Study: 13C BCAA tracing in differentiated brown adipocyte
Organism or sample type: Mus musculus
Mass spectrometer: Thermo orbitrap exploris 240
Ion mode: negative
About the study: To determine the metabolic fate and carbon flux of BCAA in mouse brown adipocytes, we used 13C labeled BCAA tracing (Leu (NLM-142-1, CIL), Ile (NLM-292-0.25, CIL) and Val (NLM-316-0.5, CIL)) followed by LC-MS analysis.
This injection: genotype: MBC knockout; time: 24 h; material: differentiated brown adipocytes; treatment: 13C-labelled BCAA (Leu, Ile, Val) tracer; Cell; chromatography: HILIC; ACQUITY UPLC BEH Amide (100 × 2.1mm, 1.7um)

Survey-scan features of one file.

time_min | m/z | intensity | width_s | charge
5.67 | 203.0915 | 4.1e5 | 5 | -
5.67 | 323.0792 | 3.6e5 | 4 | -
5.67 | 316.1304 | 3.6e5 | 3 | -
5.67 | 296.1353 | 3.1e5 | 4 | -
5.67 | 338.0561 | 2.8e5 | 5 | -
5.67 | 442.1328 | 2.7e5 | 4 | -
5.67 | 130.0420 | 2.4e5 | 4 | -
5.67 | 293.0687 | 2.3e5 | 5 | -
5.67 | 278.0437 | 1.6e5 | 5 | -
5.67 | 74.0247 | 1.6e5 | 32 | -
5.67 | 225.0153 | 1.5e5 | 4 | -
5.67 | 119.0818 | 1.2e5 | 4 | -
5.67 | 122.0855 | 1.1e5 | 4 | -
5.67 | 191.0197 | 1.0e5 | 15 | -
5.67 | 300.1487 | 9.7e4 | 4 | -
5.67 | 210.9997 | 9.5e4 | 4 | -
5.67 | 125.9004 | 9.2e4 | 11 | -
5.67 | 205.0525 | 8.9e4 | 11 | -
5.67 | 458.1068 | 8.8e4 | 6 | -
5.67 | 125.8991 | 8.7e4 | 5 | -
5.67 | 322.0778 | 8.0e4 | 5 | -
5.67 | 163.0399 | 7.9e4 | 4 | -
5.67 | 225.0518 | 7.9e4 | 4 | -
5.67 | 219.0655 | 7.7e4 | 4 | -
5.67 | 129.0558 | 7.1e4 | 33 | -
5.67 | 198.0748 | 6.9e4 | 4 | -
5.68 | 196.0615 | 5.5e5 | 9 | 1
5.68 | 315.0935 | 5.4e5 | 5 | 1
5.68 | 134.0472 | 5.0e5 | 8 | -
5.68 | 193.0717 | 3.1e5 | 5 | -
5.68 | 285.0829 | 3.0e5 | 7 | -
5.68 | 129.0387 | 2.8e5 | 4 | -
5.68 | 279.0778 | 2.7e5 | 5 | -
5.68 | 376.1245 | 2.2e5 | 9 | -
5.68 | 263.1002 | 2.1e5 | 5 | -
5.68 | 344.0721 | 1.8e5 | 5 | -
5.68 | 463.0929 | 1.7e5 | 6 | -
5.68 | 324.0938 | 1.3e5 | 14 | -
5.68 | 437.1234 | 1.3e5 | 5 | -
5.68 | 420.0588 | 1.3e5 | 5 | -
5.68 | 153.0669 | 1.3e5 | 5 | -
5.68 | 171.0775 | 1.1e5 | 5 | -
5.68 | 375.1404 | 1.0e5 | 4 | -
5.68 | 195.0775 | 9.8e4 | 4 | -
5.68 | 383.1421 | 8.9e4 | 6 | -
5.68 | 361.0805 | 8.3e4 | 4 | -
5.68 | 126.0561 | 7.3e4 | 14 | -
5.68 | 145.0143 | 7.1e4 | 10 | -
5.69 | 117.0194 | 6.6e5 | 4 | -
5.69 | 210.0384 | 1.5e5 | 4 | -
5.69 | 303.1100 | 9.1e4 | 5 | -
5.69 | 345.1027 | 8.9e4 | 6 | -
5.69 | 211.0393 | 8.7e4 | 4 | -
5.69 | 213.0129 | 8.6e4 | 4 | -
5.71 | 131.0350 | 4.2e5 | 9 | -
5.71 | 259.1200 | 3.1e5 | 5 | 1
5.71 | 483.1733 | 2.8e5 | 6 | 1
5.72 | 289.0614 | 9.5e5 | 5 | 1
5.72 | 72.9931 | 5.4e5 | 7 | -
5.72 | 73.0295 | 5.0e5 | 9 | 1
5.72 | 275.0540 | 3.1e5 | 9 | 1
5.72 | 371.0638 | 1.5e5 | 5 | -
5.72 | 373.1348 | 1.3e5 | 5 | -
5.72 | 214.0293 | 8.3e4 | 5 | -
5.72 | 179.0489 | 7.5e4 | 3 | -
5.72 | 165.0193 | 7.1e4 | 24 | -
5.74 | 76.0396 | 8.2e5 | 8 | -
5.74 | 117.0194 | 8.0e5 | 5 | 1
5.74 | 75.0362 | 7.9e5 | 9 | -
5.74 | 119.0261 | 5.7e5 | 8 | 1
5.74 | 102.0196 | 3.0e5 | 5 | -
5.74 | 469.1245 | 2.6e5 | 6 | -
5.74 | 116.9286 | 1.7e5 | 16 | -
5.74 | 295.0573 | 1.4e5 | 3 | -
5.74 | 116.9725 | 1.2e5 | 14 | -
5.74 | 243.0490 | 8.1e4 | 9 | -
5.74 | 148.0074 | 7.9e4 | 12 | -
5.74 | 91.0311 | 7.8e4 | 20 | -
5.74 | 268.0676 | 6.9e4 | 8 | -
5.75 | 481.1199 | 6.6e5 | 4 | 1
5.75 | 149.0455 | 6.5e5 | 8 | 1
5.75 | 131.0350 | 6.2e5 | 4 | -
5.75 | 171.0663 | 5.6e5 | 4 | 1
5.75 | 282.0831 | 5.4e5 | 4 | 1
5.75 | 223.0200 | 4.3e5 | 9 | 1
5.75 | 321.0804 | 4.2e5 | 7 | -
5.75 | 546.1725 | 4.1e5 | 5 | -
5.75 | 333.1306 | 3.3e5 | 11 | 1
5.75 | 321.0680 | 3.2e5 | 6 | -
5.75 | 155.0115 | 2.5e5 | 4 | -
5.75 | 225.0617 | 2.4e5 | 5 | -
5.75 | 85.0295 | 2.0e5 | 11 | -
5.75 | 261.0593 | 2.0e5 | 7 | -
5.75 | 271.0672 | 2.0e5 | 5 | -
5.75 | 269.0879 | 2.0e5 | 11 | -
5.75 | 328.1075 | 1.8e5 | 9 | -
5.75 | 337.0545 | 1.8e5 | 8 | -
5.75 | 328.0710 | 1.5e5 | 4 | -
5.75 | 95.0138 | 1.4e5 | 5 | -
5.75 | 222.0620 | 1.3e5 | 7 | -
5.75 | 125.0245 | 1.3e5 | 11 | -
5.75 | 261.0471 | 1.3e5 | 9 | -
5.75 | 337.0455 | 1.2e5 | 8 | -
5.75 | 403.0706 | 1.2e5 | 5 | -
5.75 | 279.0893 | 1.1e5 | 5 | -
5.75 | 153.0169 | 1.0e5 | 7 | -
5.75 | 115.0401 | 9.2e4 | 20 | -
5.75 | 290.0455 | 8.8e4 | 4 | -
5.75 | 184.0285 | 8.6e4 | 7 | -
5.75 | 201.0381 | 8.1e4 | 5 | -
5.75 | 83.0138 | 7.9e4 | 9 | -
5.75 | 343.0496 | 7.8e4 | 4 | -
5.75 | 277.0332 | 7.4e4 | 6 | -
5.75 | 196.0017 | 7.2e4 | 5 | -
5.75 | 419.0570 | 6.9e4 | 4 | -
5.77 | 253.0566 | 9.3e5 | 5 | 1
5.77 | 155.0018 | 7.4e5 | 15 | -
5.77 | 299.0064 | 5.7e5 | 7 | 1
5.77 | 283.0292 | 3.2e5 | 8 | 1
5.77 | 245.0779 | 2.2e5 | 10 | 1
5.77 | 381.0090 | 2.1e5 | 7 | -
5.77 | 305.0233 | 1.8e5 | 7 | -
5.77 | 165.0404 | 1.6e5 | 5 | -
5.77 | 221.0667 | 1.3e5 | 18 | -
5.77 | 258.9822 | 1.1e5 | 11 | -
5.77 | 320.9971 | 1.1e5 | 5 | -
5.77 | 260.9803 | 1.1e5 | 11 | -
5.77 | 403.0830 | 1.0e5 | 8 | -
5.77 | 207.0510 | 9.5e4 | 7 | -
5.77 | 298.1144 | 8.6e4 | 7 | -
5.77 | 225.0518 | 8.5e4 | 4 | -
5.77 | 365.0313 | 8.5e4 | 12 | -
5.77 | 173.0567 | 8.3e4 | 7 | -
5.77 | 159.0775 | 8.0e4 | 5 | -
5.77 | 449.1081 | 7.3e4 | 4 | -
5.77 | 387.0263 | 6.7e4 | 6 | -
5.78 | 383.0592 | 7.7e4 | 5 | -
5.80 | 114.0561 | 7.7e5 | 3 | -
5.80 | 342.0825 | 6.5e5 | 6 | 1
5.80 | 323.1072 | 9.5e4 | 3 | -
5.80 | 190.0371 | 7.7e4 | 15 | -
5.82 | 333.0917 | 2.8e5 | 4 | 1
5.82 | 315.0809 | 2.6e5 | 8 | 1
5.82 | 256.0678 | 1.4e5 | 5 | -
5.82 | 354.0481 | 9.7e4 | 4 | -
5.82 | 272.0453 | 8.3e4 | 3 | -
5.82 | 219.9776 | 7.6e4 | 13 | -
5.82 | 338.0710 | 7.5e4 | 4 | -
5.84 | 146.9660 | 8.5e5 | 8 | -
5.84 | 174.9924 | 1.4e5 | 12 | -
5.84 | 220.0075 | 1.4e5 | 6 | -
5.85 | 116.0354 | 4.5e5 | 4 | 1
5.85 | 197.0429 | 1.7e5 | 8 | -
5.85 | 240.0362 | 1.7e5 | 6 | -
5.87 | 235.9536 | 1.8e5 | 7 | -
5.87 | 194.9059 | 1.4e5 | 8 | -
5.87 | 159.0298 | 1.4e5 | 37 | -
5.87 | 99.0063 | 1.2e5 | 8 | -
5.87 | 143.9914 | 1.1e5 | 9 | 1
5.87 | 187.0724 | 1.1e5 | 5 | 1
5.87 | 278.0006 | 8.4e4 | 7 | -
5.88 | 302.0730 | 5.5e5 | 15 | 1
5.89 | 156.9903 | 7.6e5 | 3 | -
5.89 | 96.9698 | 5.6e5 | 3 | -
5.89 | 213.0172 | 5.4e5 | 5 | -
5.89 | 215.0143 | 2.0e5 | 5 | -
5.89 | 288.0618 | 1.9e5 | 15 | -
5.89 | 208.9346 | 1.7e5 | 3 | -
5.89 | 277.0511 | 1.1e5 | 3 | -
5.91 | 172.9579 | 1.9e5 | 11 | -
5.91 | 162.9398 | 1.7e5 | 3 | -
5.91 | 278.9292 | 1.4e5 | 3 | -
5.91 | 376.9057 | 1.0e5 | 2 | -
5.92 | 157.9940 | 9.3e5 | 3 | -
5.92 | 142.9751 | 3.8e5 | 3 | -
5.92 | 252.8925 | 2.6e5 | 3 | -
5.92 | 350.8690 | 2.0e5 | 3 | -
5.92 | 334.8384 | 1.8e5 | 2 | -
5.92 | 432.8150 | 1.4e5 | 2 | -
5.94 | 235.1816 | 4.8e5 | 7 | 1
5.94 | 207.0636 | 2.3e5 | 3 | -
5.94 | 236.1656 | 1.0e5 | 7 | -
5.94 | 416.0218 | 9.0e4 | 122 | -
5.95 | 156.9958 | 8.3e5 | 6 | 1
5.95 | 296.9013 | 2.0e5 | 9 | -
5.95 | 381.1875 | 1.9e5 | 3 | -
5.95 | 237.0617 | 1.9e5 | 13 | -
5.95 | 156.9810 | 1.9e5 | 5 | -
5.95 | 235.9737 | 1.7e5 | 6 | -
5.95 | 321.1669 | 1.3e5 | 4 | -
5.95 | 173.0568 | 1.2e5 | 5 | -
5.95 | 170.9702 | 1.2e5 | 4 | -
5.95 | 212.0331 | 1.2e5 | 3 | -
5.95 | 233.0779 | 9.8e4 | 5 | -
5.95 | 191.0674 | 8.3e4 | 5 | -
5.95 | 147.0300 | 7.9e4 | 5 | -
5.95 | 337.0545 | 7.3e4 | 5 | -
5.96 | 550.8784 | 7.7e5 | 4 | 1
5.96 | 648.8744 | 7.4e5 | 3 | -
5.96 | 219.0655 | 7.1e5 | 4 | -
5.96 | 187.0014 | 5.1e5 | 4 | -
5.96 | 744.8533 | 4.6e5 | 3 | -
5.96 | 436.9061 | 4.1e5 | 4 | -
5.96 | 454.9175 | 3.7e5 | 4 | -
5.96 | 882.7653 | 2.6e5 | 3 | -
5.96 | 354.9239 | 2.4e5 | 4 | -
5.96 | 238.9939 | 2.1e5 | 6 | -
5.96 | 114.9803 | 1.8e5 | 9 | -
5.96 | 532.9249 | 1.8e5 | 4 | -
5.96 | 159.9652 | 1.7e5 | 13 | 1
5.96 | 340.9270 | 1.6e5 | 3 | -
5.96 | 534.8835 | 1.6e5 | 3 | -
5.96 | 139.9756 | 1.5e5 | 5 | -
5.96 | 690.8078 | 1.4e5 | 4 | -
5.96 | 296.9188 | 8.5e4 | 4 | -
5.96 | 197.0933 | 7.8e4 | 9 | -
5.96 | 265.0750 | 7.7e4 | 6 | -
5.96 | 412.9568 | 7.5e4 | 9 | -
5.98 | 686.8111 | 8.0e5 | 4 | 1
5.98 | 452.9014 | 7.5e5 | 4 | 1
5.98 | 392.8797 | 7.2e5 | 7 | 1
5.98 | 338.9287 | 6.3e5 | 4 | -
5.98 | 648.8556 | 6.3e5 | 4 | 1
5.98 | 588.8344 | 5.9e5 | 5 | 1
5.98 | 336.9712 | 5.6e5 | 4 | -
5.98 | 490.8571 | 5.6e5 | 7 | 1
5.98 | 784.7882 | 5.3e5 | 4 | 1
5.98 | 356.9407 | 4.3e5 | 4 | -
5.98 | 434.9478 | 4.0e5 | 4 | -
5.98 | 210.9626 | 2.4e5 | 4 | -
5.98 | 604.8657 | 2.1e5 | 4 | -
5.98 | 137.9963 | 2.0e5 | 7 | -
5.98 | 203.0742 | 1.9e5 | 4 | -
5.98 | 240.9523 | 1.6e5 | 4 | -
5.98 | 132.9465 | 1.5e5 | 5 | -
5.98 | 786.7669 | 1.5e5 | 5 | 1
5.98 | 884.7666 | 1.5e5 | 3 | -
5.98 | 314.9803 | 1.4e5 | 8 | -
5.98 | 129.0194 | 1.2e5 | 6 | -
5.98 | 203.0868 | 1.1e5 | 4 | -
5.98 | 212.9574 | 9.7e4 | 4 | -
5.98 | 394.8954 | 8.4e4 | 4 | -
5.98 | 171.0066 | 8.2e4 | 4 | -
5.98 | 338.9685 | 8.2e4 | 4 | -
5.98 | 884.7431 | 8.1e4 | 4 | -
5.98 | 260.9596 | 7.5e4 | 3 | -
5.98 | 396.9792 | 7.0e4 | 6 | -
5.98 | 638.8122 | 6.9e4 | 3 | -
5.99 | 179.0381 | 9.4e5 | 6 | 1
5.99 | 294.9031 | 8.3e5 | 8 | 1
5.99 | 119.0170 | 5.7e5 | 5 | -
5.99 | 182.0571 | 5.1e5 | 4 | -
5.99 | 267.0907 | 1.8e5 | 5 | -
5.99 | 688.7902 | 1.6e5 | 7 | 1
5.99 | 299.0026 | 1.4e5 | 8 | -
5.99 | 132.0667 | 1.4e5 | 6 | -
5.99 | 238.0933 | 1.3e5 | 18 | -
5.99 | 172.0727 | 1.1e5 | 11 | -
6.01 | 158.9701 | 2.9e5 | 10 | 1
6.01 | 590.8138 | 1.5e5 | 8 | -
6.01 | 546.8236 | 7.2e4 | 8 | -
6.02 | 492.8364 | 1.4e5 | 5 | -
6.02 | 448.8463 | 1.2e5 | 5 | -
6.02 | 530.7922 | 9.4e4 | 4 | -
6.04 | 252.8925 | 3.6e5 | 6 | -
6.04 | 350.8690 | 2.6e5 | 5 | -
6.04 | 135.0299 | 2.6e5 | 9 | -
6.04 | 334.8384 | 2.5e5 | 5 | -
6.04 | 236.8612 | 2.4e5 | 6 | -
6.04 | 394.8590 | 1.7e5 | 10 | -
6.04 | 432.8150 | 1.5e5 | 5 | -
6.04 | 296.8825 | 1.1e5 | 6 | -
6.04 | 160.9494 | 1.0e5 | 5 | -
6.04 | 352.8671 | 7.2e4 | 4 | -
6.04 | 254.8907 | 7.0e4 | 6 | -
6.04 | 336.8366 | 6.9e4 | 4 | -
6.06 | 292.0611 | 2.9e5 | 8 | 1
6.06 | 171.0662 | 1.3e5 | 6 | -
6.08 | 112.9856 | 9.8e5 | 9 | -
6.08 | 227.0674 | 3.0e5 | 7 | 1
6.08 | 334.8958 | 1.4e5 | 8 | -
6.08 | 376.9057 | 1.3e5 | 8 | -
6.08 | 318.8644 | 9.7e4 | 8 | -
6.08 | 474.8831 | 7.2e4 | 7 | -
6.08 | 416.8410 | 6.7e4 | 6 | -
6.09 | 278.9292 | 2.3e5 | 9 | 1
6.09 | 193.0718 | 1.8e5 | 4 | -
6.09 | 162.9398 | 1.6e5 | 11 | -
6.11 | 236.9186 | 2.1e5 | 9 | -
6.11 | 220.8872 | 1.0e5 | 8 | -
6.11 | 458.9091 | 6.9e4 | 7 | -
6.12 | 182.0319 | 1.7e5 | 5 | -
6.13 | 360.9317 | 1.3e5 | 9 | -
6.15 | 515.1025 | 1.5e5 | 5 | 1
6.15 | 318.9218 | 1.2e5 | 8 | -
6.16 | 302.8904 | 7.0e4 | 9 | -
6.18 | 278.9865 | 8.2e4 | 13 | -
6.18 | 400.9244 | 7.7e4 | 11 | -
6.18 | 442.9351 | 7.6e4 | 12 | -
6.20 | 262.9552 | 2.7e5 | 13 | 1
6.20 | 120.0294 | 2.6e5 | 23 | 1
6.20 | 103.0037 | 2.1e5 | 6 | 1
6.20 | 220.9446 | 1.8e5 | 13 | -
6.20 | 360.9891 | 1.1e5 | 11 | 1
6.22 | 155.0018 | 5.9e5 | 20 | -
6.22 | 193.9860 | 1.7e5 | 3 | -
6.23 | 302.9478 | 1.4e5 | 11 | -
6.23 | 426.9611 | 1.3e5 | 9 | -
6.23 | 172.0251 | 1.1e5 | 4 | -
6.23 | 251.0773 | 1.0e5 | 6 | -
6.23 | 166.0621 | 8.6e4 | 6 | -
6.23 | 466.9538 | 7.9e4 | 8 | -
6.25 | 344.9577 | 1.9e5 | 11 | -
6.25 | 384.9504 | 1.2e5 | 9 | 1
6.25 | 508.9645 | 8.8e4 | 8 | 1
6.26 | 223.0200 | 5.4e5 | 14 | -
6.26 | 469.0292 | 7.9e4 | 7 | -
6.26 | 368.9190 | 7.3e4 | 9 | -
6.26 | 442.9925 | 7.1e4 | 9 | -
6.27 | 246.9812 | 3.9e5 | 8 | 1
6.27 | 223.0281 | 2.8e5 | 4 | -
6.27 | 328.9845 | 2.6e5 | 8 | 1
6.27 | 263.0126 | 2.4e5 | 8 | -
6.27 | 345.0151 | 2.4e5 | 8 | 1
6.27 | 143.9914 | 2.4e5 | 13 | -
6.27 | 387.0258 | 1.8e5 | 8 | 1
6.27 | 410.9871 | 1.8e5 | 7 | 1
6.27 | 286.9738 | 1.5e5 | 8 | -
6.27 | 204.9706 | 1.5e5 | 8 | -
6.27 | 368.9764 | 1.4e5 | 7 | -
6.27 | 450.9797 | 9.6e4 | 7 | -
6.27 | 492.9904 | 9.4e4 | 7 | 1
6.27 | 427.0185 | 9.3e4 | 8 | -
6.27 | 299.0066 | 8.7e4 | 13 | -
6.27 | 163.0248 | 8.4e4 | 11 | -
6.29 | 194.9058 | 3.2e5 | 13 | -
6.29 | 305.0232 | 2.9e5 | 8 | 1
6.30 | 108.0123 | 6.7e5 | 3 | 1
6.30 | 306.0403 | 2.9e5 | 4 | -
6.30 | 328.0223 | 7.7e4 | 4 | -
6.32 | 190.0155 | 9.0e5 | 2 | 1
6.32 | 377.9825 | 9.2e4 | 5 | -
6.32 | 436.0246 | 7.3e4 | 5 | -
6.32 | 187.0976 | 7.1e4 | 7 | -
6.33 | 281.9778 | 6.1e5 | 3 | -
6.33 | 361.1044 | 5.4e5 | 3 | -
6.33 | 88.0402 | 4.6e5 | 3 | -
6.33 | 286.0604 | 4.2e5 | 3 | -
6.33 | 272.0187 | 3.1e5 | 4 | -
6.33 | 119.9761 | 2.6e5 | 4 | -
6.33 | 321.0174 | 2.4e5 | 3 | -
6.33 | 150.0421 | 2.1e5 | 7 | -
6.33 | 279.0068 | 1.9e5 | 3 | -
6.33 | 403.0200 | 1.7e5 | 3 | -
6.33 | 148.0050 | 1.6e5 | 3 | -
6.33 | 312.0113 | 1.6e5 | 5 | -
6.33 | 254.9882 | 1.5e5 | 3 | -
6.33 | 230.0081 | 1.5e5 | 4 | -
6.33 | 354.0213 | 1.4e5 | 5 | -
6.33 | 295.9799 | 1.3e5 | 5 | -
6.33 | 124.0074 | 1.3e5 | 3 | -
6.33 | 361.0093 | 1.2e5 | 3 | -
6.33 | 324.0249 | 1.2e5 | 3 | -
6.33 | 295.0243 | 1.1e5 | 2 | -
6.33 | 394.0139 | 1.0e5 | 5 | -
6.33 | 288.0760 | 9.4e4 | 3 | -
6.33 | 194.9859 | 7.2e4 | 2 | -
6.33 | 443.0127 | 7.1e4 | 3 | -
6.33 | 154.0622 | 7.0e4 | 5 | -
6.33 | 426.9813 | 7.0e4 | 3 | -
6.33 | 311.9539 | 6.9e4 | 5 | -
6.34 | 518.1022 | 3.9e5 | 4 | 1
6.34 | 374.0936 | 3.0e5 | 4 | 1
6.34 | 188.0023 | 1.3e5 | 5 | -
6.34 | 165.0193 | 1.1e5 | 7 | -
6.34 | 122.9758 | 1.1e5 | 4 | -
6.34 | 165.0529 | 8.4e4 | 18 | -
6.36 | 195.0511 | 3.5e5 | 5 | -
6.36 | 315.0809 | 2.7e5 | 6 | 1
6.36 | 130.0510 | 1.3e5 | 4 | -
6.36 | 278.0006 | 1.1e5 | 6 | -
6.36 | 240.0362 | 1.1e5 | 15 | -
6.36 | 253.0388 | 1.1e5 | 4 | -
6.36 | 133.0143 | 1.0e5 | 6 | -
6.36 | 126.9051 | 9.4e4 | 24 | -
6.36 | 236.9529 | 6.9e4 | 14 | -
6.37 | 118.0510 | 6.9e5 | 6 | 1
6.37 | 194.9059 | 5.2e5 | 2 | -
6.37 | 305.0450 | 4.1e5 | 5 | 1
6.37 | 327.0465 | 2.9e5 | 4 | -
6.37 | 134.0473 | 2.4e5 | 11 | -
6.37 | 235.9536 | 2.1e5 | 4 | -
6.37 | 116.9286 | 2.0e5 | 15 | -
6.37 | 409.0491 | 1.9e5 | 3 | -
6.37 | 213.0172 | 1.7e5 | 5 | -
6.37 | 203.0285 | 1.5e5 | 4 | -
6.37 | 90.0470 | 1.4e5 | 3 | -
6.37 | 123.9021 | 1.2e5 | 7 | -
6.37 | 288.0618 | 1.2e5 | 4 | -
6.37 | 220.9446 | 1.1e5 | 3 | -
